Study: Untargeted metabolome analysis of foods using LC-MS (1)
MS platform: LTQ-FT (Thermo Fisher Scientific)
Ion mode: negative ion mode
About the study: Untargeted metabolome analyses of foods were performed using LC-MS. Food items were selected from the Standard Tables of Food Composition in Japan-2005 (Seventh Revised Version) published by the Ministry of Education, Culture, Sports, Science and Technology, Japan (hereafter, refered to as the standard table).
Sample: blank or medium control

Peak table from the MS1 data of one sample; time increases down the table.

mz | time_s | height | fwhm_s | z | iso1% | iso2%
347.244 | 5574 | 8.5e2 | 66 | - | - | -
613.826 | 5577 | 2.0e3 | 26 | - | - | -
340.240 | 5577 | 1.1e3 | 82 | - | - | -
253.254 | 5577 | 1.0e3 | 230 | - | - | -
339.200 | 5580 | 1.7e3 | 105 | - | - | -
1104.893 | 5583 | 8.3e2 | 48 | - | - | -
789.217 | 5586 | 1.6e3 | 22 | - | - | -
552.457 | 5586 | 1.4e3 | 29 | - | - | -
502.234 | 5586 | 9.1e2 | 29 | - | - | -
613.842 | 5590 | 1.9e3 | 31 | - | - | -
329.234 | 5590 | 1.7e3 | 117 | - | - | -
331.249 | 5590 | 1.7e3 | 63 | - | - | -
251.238 | 5596 | 2.0e3 | 111 | - | - | -
690.546 | 5599 | 2.2e3 | 18 | - | - | -
613.821 | 5599 | 2.0e3 | 21 | - | - | -
789.190 | 5599 | 1.7e3 | 15 | - | - | -
876.387 | 5599 | 1.5e3 | 15 | - | - | -
576.973 | 5599 | 1.2e3 | 43 | - | - | -
491.132 | 5599 | 1.2e3 | 18 | - | - | -
554.110 | 5599 | 1.1e3 | 21 | - | - | -
394.603 | 5599 | 1.0e3 | 34 | - | - | -
424.956 | 5599 | 8.2e2 | 21 | - | - | -
460.370 | 5599 | 7.5e2 | 22 | - | - | -
518.093 | 5599 | 7.1e2 | 67 | - | - | -
690.553 | 5602 | 2.3e3 | 28 | - | - | -
613.827 | 5602 | 2.2e3 | 34 | - | - | -
844.398 | 5602 | 1.4e3 | 61 | - | - | -
520.087 | 5602 | 1.1e3 | 51 | - | - | -
574.177 | 5602 | 8.5e2 | 54 | - | - | -
297.823 | 5602 | 7.5e2 | 95 | - | - | -
424.963 | 5605 | 1.9e3 | 12 | - | - | -
394.609 | 5605 | 1.8e3 | 15 | - | - | -
460.377 | 5605 | 1.4e3 | 18 | - | - | -
552.452 | 5608 | 2.5e3 | 18 | - | - | -
1104.877 | 5608 | 1.4e3 | 21 | - | - | -
502.230 | 5608 | 1.3e3 | 18 | - | - | -
358.250 | 5608 | 1.1e3 | 34 | - | - | -
653.083 | 5608 | 1.1e3 | 15 | - | - | -
251.072 | 5608 | 8.4e2 | 153 | - | - | -
492.970 | 5608 | 7.9e2 | 40 | - | - | -
